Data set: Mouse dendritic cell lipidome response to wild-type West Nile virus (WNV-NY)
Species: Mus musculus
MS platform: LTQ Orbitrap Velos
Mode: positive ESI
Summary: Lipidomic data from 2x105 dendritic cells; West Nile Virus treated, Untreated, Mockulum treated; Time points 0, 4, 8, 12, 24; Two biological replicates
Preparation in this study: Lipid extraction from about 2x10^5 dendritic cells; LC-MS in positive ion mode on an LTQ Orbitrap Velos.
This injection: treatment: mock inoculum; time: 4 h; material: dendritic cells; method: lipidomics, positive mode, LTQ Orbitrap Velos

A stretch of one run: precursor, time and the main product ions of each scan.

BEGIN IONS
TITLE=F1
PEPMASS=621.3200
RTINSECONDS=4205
565.269 100
509.233 42
621.323 33
337.397 24
309.327 21
335.184 18
271.188 13
433.187 12
355.389 9
241.201 8
END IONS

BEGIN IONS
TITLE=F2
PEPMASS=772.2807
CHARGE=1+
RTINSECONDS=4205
221.086 100
225.045 96
239.097 85
149.046 65
299.064 58
184.075 36
295.106 34
281.053 28
167.057 27
355.073 15
END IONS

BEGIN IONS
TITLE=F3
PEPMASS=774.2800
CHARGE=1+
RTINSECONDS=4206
225.044 100
221.086 90
149.046 79
184.075 73
239.097 69
299.064 41
167.057 34
226.045 26
227.041 25
222.087 20
END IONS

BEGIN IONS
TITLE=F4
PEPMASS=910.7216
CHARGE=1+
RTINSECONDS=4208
892.928 100
893.833 46
282.348 43
847.877 28
808.906 23
503.171 20
875.917 20
701.539 19
864.890 17
583.535 17
END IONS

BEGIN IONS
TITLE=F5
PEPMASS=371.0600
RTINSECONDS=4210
195.038 100
329.010 14
116.969 13
310.999 11
371.057 8
268.952 8
353.047 5
END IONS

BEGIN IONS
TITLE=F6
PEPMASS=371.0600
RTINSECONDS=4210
329.032 100
195.109 24
353.040 17
295.036 9
259.167 7
311.006 7
355.154 5
END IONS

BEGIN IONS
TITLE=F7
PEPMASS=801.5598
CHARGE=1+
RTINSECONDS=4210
184.075 100
219.176 13
185.079 7
END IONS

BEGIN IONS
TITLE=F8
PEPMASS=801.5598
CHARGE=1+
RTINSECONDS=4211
219.153 100
783.984 31
784.672 20
728.433 8
782.895 6
203.105 6
184.049 4
END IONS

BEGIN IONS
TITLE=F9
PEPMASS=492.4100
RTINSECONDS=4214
228.233 100
282.280 68
149.026 46
412.831 31
237.756 28
211.782 26
137.819 23
END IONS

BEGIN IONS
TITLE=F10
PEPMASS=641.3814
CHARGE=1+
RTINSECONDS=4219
194.959 100
623.625 70
622.722 54
624.527 51
389.355 31
379.304 28
583.506 26
585.380 23
283.332 18
508.595 13
END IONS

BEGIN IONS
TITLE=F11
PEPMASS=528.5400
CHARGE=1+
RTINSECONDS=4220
510.511 100
298.915 95
97.103 72
217.017 67
109.103 66
215.853 64
217.124 62
284.863 60
93.129 58
148.005 58
END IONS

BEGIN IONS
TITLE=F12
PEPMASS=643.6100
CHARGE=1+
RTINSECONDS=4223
643.618 100
236.203 12
95.087 12
585.514 11
345.926 10
358.266 10
563.642 10
143.077 9
362.226 9
388.238 9
END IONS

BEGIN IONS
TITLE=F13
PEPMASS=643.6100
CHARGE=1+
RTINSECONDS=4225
608.648 100
625.558 65
342.324 51
341.292 45
626.574 44
391.178 26
585.632 15
583.445 12
557.416 10
587.881 9
END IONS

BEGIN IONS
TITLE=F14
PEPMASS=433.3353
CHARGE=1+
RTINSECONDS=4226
275.137 100
289.172 93
141.069 72
127.099 67
85.080 43
415.404 38
320.914 34
293.148 33
307.283 24
149.071 23
END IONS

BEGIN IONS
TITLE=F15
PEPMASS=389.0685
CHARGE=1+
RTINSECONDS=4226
109.102 100
312.093 96
301.237 69
247.920 65
223.180 64
149.027 59
177.076 58
END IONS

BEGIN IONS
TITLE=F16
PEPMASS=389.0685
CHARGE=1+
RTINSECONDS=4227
371.034 100
372.148 30
313.221 6
347.369 5
137.036 5
199.091 5
249.103 5
366.775 4
263.186 4
333.126 4
END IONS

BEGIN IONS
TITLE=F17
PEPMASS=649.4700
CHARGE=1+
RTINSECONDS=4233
442.368 100
441.444 50
592.498 40
443.342 16
386.325 10
593.498 9
385.295 7
348.245 5
347.237 5
591.533 4
END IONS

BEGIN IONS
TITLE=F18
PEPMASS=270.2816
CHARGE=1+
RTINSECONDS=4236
158.205 100
252.296 31
253.269 13
216.210 4
214.065 3
159.136 3
END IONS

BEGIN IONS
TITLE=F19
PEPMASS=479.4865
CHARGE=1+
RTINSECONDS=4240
425.427 100
405.404 17
407.382 7
423.311 6
461.505 6
389.364 4
387.438 3
END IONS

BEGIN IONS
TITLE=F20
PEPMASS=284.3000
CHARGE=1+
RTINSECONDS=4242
267.262 100
284.301 82
249.240 47
266.223 28
158.133 17
138.990 4
156.080 4
179.178 3
242.249 3
END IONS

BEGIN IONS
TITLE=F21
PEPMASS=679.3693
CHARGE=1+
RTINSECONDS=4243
661.486 100
662.617 86
623.250 19
607.653 17
309.259 14
605.552 12
359.200 12
465.398 11
547.787 10
447.492 10
END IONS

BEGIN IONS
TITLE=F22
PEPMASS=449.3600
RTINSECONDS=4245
291.162 100
141.092 91
290.137 84
431.354 79
142.091 59
309.187 46
289.124 43
308.152 34
143.170 18
389.331 13
END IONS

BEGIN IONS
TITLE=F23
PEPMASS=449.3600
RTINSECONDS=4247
291.182 100
290.178 82
431.311 82
142.141 69
141.077 61
289.212 41
308.213 39
309.268 36
99.104 32
432.340 16
END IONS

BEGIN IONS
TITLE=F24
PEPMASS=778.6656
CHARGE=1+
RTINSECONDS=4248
743.783 100
761.722 22
760.689 13
743.111 9
731.682 6
END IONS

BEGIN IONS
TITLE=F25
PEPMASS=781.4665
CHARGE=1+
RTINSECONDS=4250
407.391 100
764.407 30
340.046 17
END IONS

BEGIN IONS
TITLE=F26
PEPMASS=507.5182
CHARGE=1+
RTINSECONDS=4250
453.485 100
433.485 20
415.474 4
417.494 3
435.475 3
END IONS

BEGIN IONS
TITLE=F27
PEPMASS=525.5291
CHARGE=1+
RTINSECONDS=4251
507.576 100
453.477 17
508.412 6
469.195 4
END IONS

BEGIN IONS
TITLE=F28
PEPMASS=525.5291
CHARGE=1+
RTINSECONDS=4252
507.537 100
453.461 19
469.194 4
END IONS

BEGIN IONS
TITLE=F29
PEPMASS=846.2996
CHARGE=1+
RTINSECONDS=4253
221.086 100
225.044 95
239.097 79
149.046 62
299.064 58
295.105 34
281.053 29
167.057 23
355.073 18
369.125 14
END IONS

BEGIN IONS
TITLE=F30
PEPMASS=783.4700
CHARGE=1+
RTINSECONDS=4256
409.400 100
407.456 94
765.835 79
408.411 72
766.551 55
389.460 48
342.068 21
469.546 21
723.605 21
510.480 20
END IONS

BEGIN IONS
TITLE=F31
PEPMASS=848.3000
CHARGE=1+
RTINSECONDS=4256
225.045 100
221.086 91
149.046 72
239.097 71
299.064 42
167.057 33
295.105 26
227.041 25
281.053 24
226.045 23
END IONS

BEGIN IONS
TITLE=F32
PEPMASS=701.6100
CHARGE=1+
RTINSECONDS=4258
105.001 100
106.997 51
106.005 14
97.102 6
111.118 5
701.613 5
229.004 4
END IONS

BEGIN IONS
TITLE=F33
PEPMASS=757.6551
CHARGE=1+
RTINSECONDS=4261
739.884 100
503.201 77
281.075 62
429.188 33
699.722 29
341.081 20
505.364 20
740.881 18
697.562 17
195.052 15
END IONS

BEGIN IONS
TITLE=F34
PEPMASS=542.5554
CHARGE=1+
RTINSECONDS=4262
525.451 100
507.320 55
524.470 29
526.350 9
397.301 9
439.254 8
528.108 7
533.206 6
262.120 6
459.540 6
END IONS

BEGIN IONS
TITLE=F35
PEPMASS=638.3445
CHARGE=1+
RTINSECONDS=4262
582.250 100
526.187 27
581.246 14
525.183 9
393.090 9
394.092 7
283.264 5
337.027 3
311.297 3
END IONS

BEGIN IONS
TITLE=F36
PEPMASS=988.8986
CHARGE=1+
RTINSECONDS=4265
971.956 100
970.933 99
953.713 76
907.642 44
821.511 26
925.633 26
863.729 21
655.430 19
792.608 17
819.083 16
END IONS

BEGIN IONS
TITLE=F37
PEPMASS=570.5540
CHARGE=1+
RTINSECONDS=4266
451.464 100
553.427 67
552.492 43
465.566 13
514.003 11
430.083 10
423.446 7
534.679 7
521.607 7
157.143 6
END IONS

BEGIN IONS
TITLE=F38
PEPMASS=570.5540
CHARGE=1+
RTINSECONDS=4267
451.458 100
553.454 84
552.393 39
493.595 33
465.489 31
431.001 16
157.111 15
479.575 15
423.510 14
510.444 10
END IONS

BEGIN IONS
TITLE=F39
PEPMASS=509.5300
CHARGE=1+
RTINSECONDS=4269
453.172 100
455.526 95
454.439 85
435.479 22
491.387 16
434.514 13
437.456 12
223.118 12
253.256 9
281.329 9
END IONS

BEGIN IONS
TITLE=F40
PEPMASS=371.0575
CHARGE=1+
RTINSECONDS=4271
328.994 100
194.968 23
353.080 15
294.967 10
310.994 8
259.208 7
355.141 5
268.958 4
203.152 3
329.915 3
END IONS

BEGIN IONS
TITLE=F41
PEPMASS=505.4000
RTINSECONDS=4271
108.045 100
216.014 28
131.064 23
297.899 23
282.351 23
408.229 23
345.785 23
105.887 21
END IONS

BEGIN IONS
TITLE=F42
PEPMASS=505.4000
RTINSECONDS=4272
487.455 100
488.371 92
253.133 20
469.508 18
433.378 10
478.232 10
282.967 9
417.420 6
461.396 6
347.274 6
END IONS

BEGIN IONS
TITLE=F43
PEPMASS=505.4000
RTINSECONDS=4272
487.540 100
488.461 99
433.500 14
355.291 10
449.436 8
283.246 8
295.295 7
253.118 7
478.351 7
497.000 7
END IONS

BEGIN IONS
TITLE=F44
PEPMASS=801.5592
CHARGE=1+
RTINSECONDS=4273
184.075 100
219.176 19
185.078 5
95.086 3
125.001 3
END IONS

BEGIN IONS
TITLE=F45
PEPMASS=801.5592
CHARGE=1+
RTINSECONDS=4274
219.136 100
784.264 48
728.556 8
782.824 7
184.035 7
203.170 6
560.325 4
504.009 3
727.413 3
END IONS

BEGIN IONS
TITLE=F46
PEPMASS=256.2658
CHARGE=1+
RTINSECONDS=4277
238.093 100
256.269 69
239.049 37
196.132 19
180.075 18
214.112 15
210.175 13
116.142 13
213.264 11
200.167 11
END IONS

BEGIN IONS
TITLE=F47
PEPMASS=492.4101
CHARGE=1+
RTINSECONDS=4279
228.233 100
425.242 97
109.102 74
95.087 68
195.036 64
120.079 56
97.101 53
250.285 53
164.797 48
478.526 48
END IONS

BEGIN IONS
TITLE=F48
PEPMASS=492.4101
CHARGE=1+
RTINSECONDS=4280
447.359 100
474.461 4
END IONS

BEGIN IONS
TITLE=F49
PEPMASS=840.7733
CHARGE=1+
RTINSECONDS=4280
775.548 100
184.075 47
523.264 30
763.513 20
522.265 14
270.978 8
269.980 7
774.545 6
301.026 5
268.980 5
END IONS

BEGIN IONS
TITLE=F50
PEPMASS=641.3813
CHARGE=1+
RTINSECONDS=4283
171.015 100
153.005 55
407.303 35
195.037 34
109.103 18
405.288 18
225.048 17
340.992 15
95.953 14
314.783 14
END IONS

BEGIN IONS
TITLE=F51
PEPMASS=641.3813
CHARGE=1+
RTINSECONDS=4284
194.996 100
389.401 62
623.769 56
283.337 14
622.696 14
267.294 10
536.632 8
581.533 8
405.473 7
479.472 6
END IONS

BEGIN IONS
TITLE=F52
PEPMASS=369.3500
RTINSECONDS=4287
243.190 100
287.234 100
233.194 81
161.096 79
257.156 75
259.248 70
203.115 65
135.088 60
147.064 58
215.149 57
END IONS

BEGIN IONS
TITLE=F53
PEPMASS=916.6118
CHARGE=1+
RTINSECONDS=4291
851.561 100
881.599 99
821.553 31
863.592 28
898.842 25
899.697 14
833.595 13
749.590 11
839.587 6
309.246 5
END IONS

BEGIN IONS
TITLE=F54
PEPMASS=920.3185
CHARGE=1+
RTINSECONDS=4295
369.155 100
220.991 86
295.008 85
281.027 34
206.972 31
903.189 29
902.147 17
443.014 10
265.009 6
591.090 5
END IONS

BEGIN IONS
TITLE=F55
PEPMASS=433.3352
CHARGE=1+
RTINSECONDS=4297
289.087 100
275.091 94
141.127 81
127.072 63
320.874 43
293.209 36
85.092 36
307.232 32
322.967 28
415.408 28
END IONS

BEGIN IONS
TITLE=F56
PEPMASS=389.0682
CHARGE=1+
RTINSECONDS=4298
95.086 100
109.102 80
170.804 53
173.999 50
113.892 48
96.949 48
END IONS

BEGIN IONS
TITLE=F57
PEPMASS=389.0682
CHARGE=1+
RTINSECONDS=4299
371.286 100
372.326 37
195.073 9
333.175 8
165.053 8
329.268 7
361.052 5
218.033 5
205.094 5
277.014 5
END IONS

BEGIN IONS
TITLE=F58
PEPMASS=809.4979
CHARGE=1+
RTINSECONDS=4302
435.403 100
417.433 55
792.621 23
340.045 17
791.756 13
750.774 6
535.609 6
536.581 5
538.567 5
550.570 3
END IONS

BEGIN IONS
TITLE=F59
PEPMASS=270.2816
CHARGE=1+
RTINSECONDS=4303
158.062 100
252.227 34
253.134 15
210.142 8
234.192 7
158.818 6
228.191 6
224.136 4
216.113 4
235.132 3
END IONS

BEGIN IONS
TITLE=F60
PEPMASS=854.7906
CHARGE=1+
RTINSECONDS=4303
451.455 100
184.075 95
479.486 86
115.076 48
465.480 44
157.123 44
199.171 42
255.853 40
157.086 39
511.827 37
END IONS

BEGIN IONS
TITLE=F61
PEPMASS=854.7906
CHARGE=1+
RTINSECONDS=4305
837.734 100
581.597 66
837.010 59
819.910 48
413.320 34
691.820 28
835.976 28
777.788 27
707.691 21
693.626 20
END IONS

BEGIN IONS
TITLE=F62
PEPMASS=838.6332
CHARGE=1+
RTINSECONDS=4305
773.547 100
521.264 44
761.511 22
268.980 16
184.075 12
299.028 9
297.012 9
549.297 9
509.225 4
256.944 3
END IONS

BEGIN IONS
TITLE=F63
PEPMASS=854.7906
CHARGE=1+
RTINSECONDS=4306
837.506 100
819.810 45
581.669 35
479.578 30
451.543 28
749.777 19
469.478 18
413.362 18
507.557 18
777.760 17
END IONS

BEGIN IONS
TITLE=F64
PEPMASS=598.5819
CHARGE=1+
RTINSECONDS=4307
423.484 100
581.610 80
409.432 45
580.590 39
325.341 37
213.146 37
381.393 33
297.268 30
451.515 28
241.231 25
END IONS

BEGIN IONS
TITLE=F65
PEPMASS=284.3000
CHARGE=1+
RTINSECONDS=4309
267.271 100
266.270 26
248.283 13
158.153 9
247.238 5
165.215 3
151.149 3
END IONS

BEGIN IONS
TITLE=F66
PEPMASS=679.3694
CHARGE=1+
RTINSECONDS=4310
661.464 100
662.466 68
660.707 17
606.601 16
408.449 16
347.339 15
643.626 15
670.263 13
637.580 12
242.244 12
END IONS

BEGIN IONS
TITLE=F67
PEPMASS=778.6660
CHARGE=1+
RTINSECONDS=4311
743.612 100
761.728 18
760.722 10
731.599 4
END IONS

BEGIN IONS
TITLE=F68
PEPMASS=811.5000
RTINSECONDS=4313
437.461 100
435.391 98
436.457 69
417.429 57
794.573 49
793.739 47
537.548 34
418.513 26
538.506 25
184.024 23
END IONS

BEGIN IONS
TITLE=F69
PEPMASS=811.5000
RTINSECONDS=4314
435.448 100
437.535 90
436.460 69
417.436 67
793.969 67
794.740 37
418.482 27
538.572 26
184.075 25
340.020 25
END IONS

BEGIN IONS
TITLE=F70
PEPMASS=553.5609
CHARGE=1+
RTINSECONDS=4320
535.595 100
481.446 32
536.548 12
495.360 6
357.253 5
385.306 5
526.292 4
409.382 4
437.362 4
463.510 3
END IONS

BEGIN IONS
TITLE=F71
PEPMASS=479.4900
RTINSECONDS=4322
255.222 100
425.477 93
237.216 61
227.170 46
479.484 30
219.199 29
209.167 24
407.464 16
461.509 15
191.163 13
END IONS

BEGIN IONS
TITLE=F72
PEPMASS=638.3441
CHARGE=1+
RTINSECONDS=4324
582.250 100
526.187 28
581.246 13
393.089 10
525.185 9
394.092 8
470.127 3
337.026 3
END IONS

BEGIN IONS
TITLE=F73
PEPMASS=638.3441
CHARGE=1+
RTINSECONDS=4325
582.285 100
581.317 12
621.529 11
620.777 6
583.284 6
526.211 5
END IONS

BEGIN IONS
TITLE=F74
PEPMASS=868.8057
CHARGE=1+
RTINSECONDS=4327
850.902 100
851.692 86
791.512 61
455.463 55
821.663 52
693.724 46
427.424 46
479.581 41
735.790 35
808.683 34
END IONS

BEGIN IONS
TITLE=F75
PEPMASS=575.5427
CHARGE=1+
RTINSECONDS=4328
557.629 100
323.235 49
558.653 44
339.268 20
525.680 19
309.346 19
294.333 14
311.333 13
321.336 13
539.605 13
END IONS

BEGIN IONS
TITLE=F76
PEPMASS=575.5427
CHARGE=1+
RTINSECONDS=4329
557.580 100
558.636 47
339.360 35
309.316 32
525.617 27
323.329 15
294.364 15
282.273 14
539.681 12
128.082 11
END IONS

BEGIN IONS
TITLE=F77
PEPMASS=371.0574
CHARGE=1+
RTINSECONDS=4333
328.983 100
194.996 24
352.985 19
294.950 10
259.231 9
310.955 8
355.050 8
147.017 4
203.060 3
268.975 3
END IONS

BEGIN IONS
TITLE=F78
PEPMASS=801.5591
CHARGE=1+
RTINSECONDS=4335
184.075 100
219.176 25
195.037 4
185.078 4
END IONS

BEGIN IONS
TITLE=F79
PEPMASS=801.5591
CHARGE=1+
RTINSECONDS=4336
219.132 100
784.558 25
783.755 19
184.019 8
728.626 7
203.134 6
727.952 4
END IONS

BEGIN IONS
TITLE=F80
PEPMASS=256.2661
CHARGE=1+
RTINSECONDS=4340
238.175 100
239.116 68
196.198 52
228.190 29
102.125 24
220.226 22
215.111 17
149.109 14
178.212 14
199.811 12
END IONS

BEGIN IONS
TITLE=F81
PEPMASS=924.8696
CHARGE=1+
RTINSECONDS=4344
924.857 100
906.939 22
907.916 16
777.512 8
625.656 7
464.083 6
896.843 6
862.939 6
894.526 5
699.516 4
END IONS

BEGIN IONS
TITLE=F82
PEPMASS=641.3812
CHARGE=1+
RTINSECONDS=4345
195.038 100
283.260 45
347.053 38
278.772 36
182.025 35
520.580 34
420.916 34
620.795 33
236.873 33
135.034 33
END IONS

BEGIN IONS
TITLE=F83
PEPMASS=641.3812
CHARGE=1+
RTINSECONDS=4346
195.001 100
623.533 69
624.506 56
283.267 23
622.711 23
267.277 19
585.463 15
451.473 15
480.555 14
389.256 14
END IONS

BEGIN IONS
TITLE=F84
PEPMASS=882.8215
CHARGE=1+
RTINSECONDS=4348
864.838 100
609.565 62
763.729 49
865.741 45
693.666 44
451.417 40
823.672 37
627.631 35
608.835 32
581.582 31
END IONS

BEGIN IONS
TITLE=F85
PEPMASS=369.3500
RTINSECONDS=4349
243.122 100
257.224 75
287.298 70
161.086 69
135.045 68
233.190 66
259.183 65
203.146 61
189.097 58
273.221 56
END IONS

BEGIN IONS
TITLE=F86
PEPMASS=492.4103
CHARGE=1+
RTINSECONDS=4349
228.234 100
116.969 69
282.279 66
427.993 62
288.250 61
339.294 60
314.879 59
440.720 57
98.036 56
159.871 52
END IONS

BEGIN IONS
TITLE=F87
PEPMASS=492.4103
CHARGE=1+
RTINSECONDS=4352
447.334 100
474.556 6
475.533 4
END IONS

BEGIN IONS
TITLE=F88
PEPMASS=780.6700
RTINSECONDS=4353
745.629 100
763.749 28
509.517 20
762.893 19
521.561 15
465.539 12
535.645 11
507.565 10
493.556 9
451.522 8
END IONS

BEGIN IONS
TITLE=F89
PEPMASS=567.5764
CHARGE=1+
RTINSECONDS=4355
549.572 100
550.494 47
310.378 25
495.460 25
281.236 12
511.203 9
329.408 8
312.334 7
328.253 6
531.457 6
END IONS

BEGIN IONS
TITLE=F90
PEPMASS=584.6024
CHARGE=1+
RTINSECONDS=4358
504.616 100
295.847 96
497.105 96
404.402 94
113.012 88
491.256 83
532.256 83
399.179 82
207.972 81
291.914 79
END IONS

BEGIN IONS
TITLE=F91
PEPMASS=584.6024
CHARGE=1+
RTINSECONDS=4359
567.628 100
566.577 65
528.415 34
219.179 24
220.219 22
507.508 19
526.392 19
477.665 15
290.219 13
283.328 12
END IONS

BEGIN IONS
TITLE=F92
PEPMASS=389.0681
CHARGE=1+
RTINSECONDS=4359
109.102 100
119.085 72
370.768 69
106.906 69
122.097 68
123.116 63
353.310 62
292.952 57
131.877 53
207.110 53
END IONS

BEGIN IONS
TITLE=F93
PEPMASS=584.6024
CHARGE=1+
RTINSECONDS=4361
567.514 100
566.736 43
219.218 19
220.167 16
507.563 14
524.397 11
465.657 10
525.113 8
483.440 8
511.577 8
END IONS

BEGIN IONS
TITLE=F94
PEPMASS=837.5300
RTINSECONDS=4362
463.521 100
445.517 53
820.305 16
340.021 14
END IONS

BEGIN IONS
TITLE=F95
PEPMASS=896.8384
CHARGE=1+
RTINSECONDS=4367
879.867 100
879.175 47
599.607 37
598.601 19
597.559 13
455.389 11
515.236 7
861.802 7
451.463 6
542.524 6
END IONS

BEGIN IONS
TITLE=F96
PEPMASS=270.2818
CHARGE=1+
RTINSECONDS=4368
158.188 100
252.175 22
253.208 12
144.180 9
216.162 7
234.225 5
228.162 4
211.099 4
212.152 4
226.190 3
END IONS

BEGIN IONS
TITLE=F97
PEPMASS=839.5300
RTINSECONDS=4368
774.549 100
762.513 27
773.547 21
522.266 17
521.264 14
184.074 11
299.027 8
549.296 8
550.299 7
761.513 7
END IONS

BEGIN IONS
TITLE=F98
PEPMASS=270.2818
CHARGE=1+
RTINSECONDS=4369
158.097 100
252.174 26
210.129 13
253.046 13
234.200 8
228.073 7
126.153 6
224.223 5
212.159 4
147.196 4
END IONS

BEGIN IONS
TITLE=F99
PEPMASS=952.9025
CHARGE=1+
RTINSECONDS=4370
845.814 100
935.874 48
934.903 44
875.745 43
696.523 20
437.690 18
863.690 16
735.600 15
749.962 15
241.300 14
END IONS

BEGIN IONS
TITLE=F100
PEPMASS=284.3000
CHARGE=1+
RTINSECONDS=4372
267.232 100
249.241 55
266.311 54
248.241 20
158.167 15
256.308 11
214.255 4
186.230 4
228.290 4
88.004 4
END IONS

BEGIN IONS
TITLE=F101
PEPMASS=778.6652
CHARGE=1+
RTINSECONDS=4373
743.689 100
761.702 20
760.811 13
742.854 9
731.696 6
507.550 5
521.600 3
END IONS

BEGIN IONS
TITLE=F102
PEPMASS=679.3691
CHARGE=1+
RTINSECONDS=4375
662.520 100
661.620 81
619.423 28
623.566 23
397.378 19
495.542 19
621.587 15
465.407 15
567.524 14
593.956 14
END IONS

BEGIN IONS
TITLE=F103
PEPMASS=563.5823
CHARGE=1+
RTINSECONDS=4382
509.565 100
489.564 24
471.531 6
491.530 3
END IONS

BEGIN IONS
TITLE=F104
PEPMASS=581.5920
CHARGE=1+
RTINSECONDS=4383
525.184 100
393.089 49
337.026 30
469.120 22
147.118 6
239.047 4
97.102 4
295.113 3
419.392 3
END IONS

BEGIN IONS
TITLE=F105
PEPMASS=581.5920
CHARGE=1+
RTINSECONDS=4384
525.209 100
526.224 25
563.568 24
509.558 8
564.601 7
END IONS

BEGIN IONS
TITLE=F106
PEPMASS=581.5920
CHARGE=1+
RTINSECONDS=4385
525.214 100
563.585 28
526.270 21
509.577 9
564.523 7
END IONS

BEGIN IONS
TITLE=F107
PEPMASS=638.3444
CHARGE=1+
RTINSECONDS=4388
582.251 100
526.187 28
581.247 12
393.090 11
394.093 8
525.183 8
337.027 3
END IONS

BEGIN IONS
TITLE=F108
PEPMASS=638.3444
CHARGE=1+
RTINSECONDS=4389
582.262 100
621.422 14
581.291 13
620.750 6
583.257 4
619.776 4
END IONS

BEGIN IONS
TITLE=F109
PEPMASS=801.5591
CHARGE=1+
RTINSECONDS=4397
184.075 100
219.176 51
313.063 7
771.703 4
561.611 4
234.897 4
517.032 4
742.650 3
197.014 3
382.252 3
END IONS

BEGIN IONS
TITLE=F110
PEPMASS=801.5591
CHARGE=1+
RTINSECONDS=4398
219.153 100
784.342 35
728.615 7
203.116 6
782.992 6
219.941 3
END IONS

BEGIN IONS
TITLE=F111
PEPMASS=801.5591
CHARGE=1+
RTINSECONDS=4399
219.152 100
784.533 24
783.849 12
728.515 7
203.207 6
560.379 5
727.832 4
782.892 3
549.406 3
548.511 3
END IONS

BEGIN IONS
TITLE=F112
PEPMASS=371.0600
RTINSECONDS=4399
195.038 100
329.010 14
116.969 13
310.999 11
268.952 8
371.057 8
353.047 4
END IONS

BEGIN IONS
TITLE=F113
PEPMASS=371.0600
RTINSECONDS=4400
329.018 100
194.978 23
353.049 19
355.101 12
259.196 11
295.074 11
311.004 8
146.983 4
268.868 4
241.136 4
END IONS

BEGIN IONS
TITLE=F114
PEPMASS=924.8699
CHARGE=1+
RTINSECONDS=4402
907.031 100
721.607 59
907.852 57
763.807 42
579.568 38
883.171 32
605.585 31
483.249 29
665.809 28
577.597 25
END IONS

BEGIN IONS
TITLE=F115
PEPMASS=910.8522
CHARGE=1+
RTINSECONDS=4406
910.847 100
892.896 23
893.719 11
863.715 7
609.684 7
451.699 6
637.595 4
831.842 4
855.178 4
427.353 3
END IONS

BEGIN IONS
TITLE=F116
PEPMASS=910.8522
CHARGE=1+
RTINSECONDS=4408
892.883 100
608.829 80
847.711 76
609.757 62
893.759 58
593.437 51
607.827 50
851.212 48
817.592 33
877.029 32
END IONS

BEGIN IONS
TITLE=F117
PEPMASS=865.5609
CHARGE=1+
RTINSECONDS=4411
491.507 100
473.476 68
848.152 18
339.969 11
END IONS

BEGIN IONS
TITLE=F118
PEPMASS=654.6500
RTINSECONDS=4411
269.249 100
423.425 76
241.218 71
451.455 63
283.269 46
395.387 36
311.296 36
325.316 33
339.334 28
425.200 25
END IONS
